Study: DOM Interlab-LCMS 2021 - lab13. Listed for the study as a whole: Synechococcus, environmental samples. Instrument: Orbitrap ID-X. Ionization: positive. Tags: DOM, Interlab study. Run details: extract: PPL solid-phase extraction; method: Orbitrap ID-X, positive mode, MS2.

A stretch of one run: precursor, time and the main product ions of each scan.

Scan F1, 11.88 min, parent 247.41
strong (>30%): 247.41
medium (5-30%): 219.39 145.25 229.39 247.49 159.27 173.30 201.36 211.36 191.30

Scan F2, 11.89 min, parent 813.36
strong (>30%): 313.58 552.05
medium (5-30%): 553.06 314.59 539.82 173.54 540.83 239.47
weak (<5%): 95.18 109.21

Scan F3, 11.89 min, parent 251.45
strong (>30%): 95.18 111.15 81.15 67.12 251.41 109.21 83.13 201.36 121.22 93.16

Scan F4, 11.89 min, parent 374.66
strong (>30%): 307.53 293.47 203.33 325.56 289.50 339.59 125.22 81.15 95.18 279.51

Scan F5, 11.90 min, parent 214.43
strong (>30%): 214.43
medium (5-30%): 130.29 158.31 57.13 102.19 214.47
weak (<5%): 173.55 74.17 132.06 173.54

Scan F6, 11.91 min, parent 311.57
strong (>30%): 311.57 81.15 95.18 109.21 69.14 121.22 83.17 135.25 279.51 173.54

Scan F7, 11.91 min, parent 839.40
strong (>30%): 313.58 339.63 578.09 579.10
medium (5-30%): 314.59 340.63 540.83 539.82 565.87 566.87

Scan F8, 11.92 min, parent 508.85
strong (>30%): 237.46 311.57 329.59 219.43
medium (5-30%): 312.57 121.22 330.60 135.25 238.46 255.48

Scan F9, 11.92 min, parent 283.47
strong (>30%): 251.41 195.37 111.15 269.44 195.29
medium (5-30%): 223.39 95.18 81.15 83.13 121.22

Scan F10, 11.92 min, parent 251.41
strong (>30%): 111.15 95.18 67.12 81.15 251.41 83.13 93.16 195.37 109.21 107.19

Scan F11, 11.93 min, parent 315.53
strong (>30%): 269.44 251.41 195.37 111.15
medium (5-30%): 223.39 95.18 81.15 177.34 121.22 270.45

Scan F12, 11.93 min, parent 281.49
strong (>30%): 249.43 281.49 165.29 95.18
medium (5-30%): 221.41 203.38 137.23 81.15 207.34 133.23

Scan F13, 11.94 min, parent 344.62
strong (>30%): 295.52 249.47 135.25 109.21 95.18 344.67 81.15 277.49 149.28 231.44

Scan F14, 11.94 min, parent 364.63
strong (>30%): 229.37
medium (5-30%): 230.37 125.22 259.41 97.20
weak (<5%): 333.54 315.51 364.68 203.33 135.21

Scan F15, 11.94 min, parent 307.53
strong (>30%): 95.18 69.14 81.15 109.21 83.17 123.24 307.53 107.19 121.22 97.20

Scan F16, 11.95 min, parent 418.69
strong (>30%): 167.24 139.21 203.33 201.31 109.21 369.59 125.22 319.54 129.18 111.15

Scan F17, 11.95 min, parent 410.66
strong (>30%): 265.40 255.37 173.54 363.58 163.24 109.21 95.18
medium (5-30%): 107.19 121.22 119.20

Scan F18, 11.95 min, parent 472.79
strong (>30%): 373.61 405.67 133.23 472.74 441.66 121.22 472.71 109.21 455.69 231.37

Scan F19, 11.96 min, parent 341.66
strong (>30%): 69.14 83.17 97.20 111.23 71.16 85.19
medium (5-30%): 125.26 275.47 63.09 81.15

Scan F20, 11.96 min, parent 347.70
strong (>30%): 69.14 252.45 83.17 97.20 111.23 71.16 202.37 347.56 220.40 85.19

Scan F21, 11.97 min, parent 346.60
strong (>30%): 251.45 219.39 201.36 297.50 95.18
medium (5-30%): 121.22 135.25 265.44 81.15 283.47

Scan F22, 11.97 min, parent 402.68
strong (>30%): 303.50 335.55 321.52 275.47
medium (5-30%): 293.50 353.58 304.50 109.21 325.56 307.53

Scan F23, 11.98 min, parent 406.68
strong (>30%): 155.26 173.29 157.28 179.28 125.22 211.34 133.23 109.21 97.20 187.32

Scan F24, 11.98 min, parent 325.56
strong (>30%): 275.47 71.16 83.17 133.23 81.15 189.30 99.18 95.18
medium (5-30%): 293.50 257.44

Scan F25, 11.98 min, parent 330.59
strong (>30%): 281.49 253.47
medium (5-30%): 95.18 282.49 81.15 263.46 121.22 109.21 135.25 173.54

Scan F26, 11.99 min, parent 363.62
strong (>30%): 363.62 299.55 217.41 97.20 235.44 83.17 95.18 189.30 69.14 81.15

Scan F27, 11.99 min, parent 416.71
strong (>30%): 335.55 289.50 367.61
medium (5-30%): 317.53 416.80 336.56 349.58 135.25 193.31 121.22

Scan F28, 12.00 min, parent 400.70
strong (>30%): 226.40 333.57 305.55 109.21 400.65 368.64 125.22 95.18 351.60 81.15

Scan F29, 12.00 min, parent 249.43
strong (>30%): 249.43 221.41
medium (5-30%): 95.18 109.21 203.38 81.15 147.26 231.40 213.37 151.26

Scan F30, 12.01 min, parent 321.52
strong (>30%): 321.52
medium (5-30%): 289.47 303.53 173.54 321.56 261.44 271.44 109.21 303.50 95.18
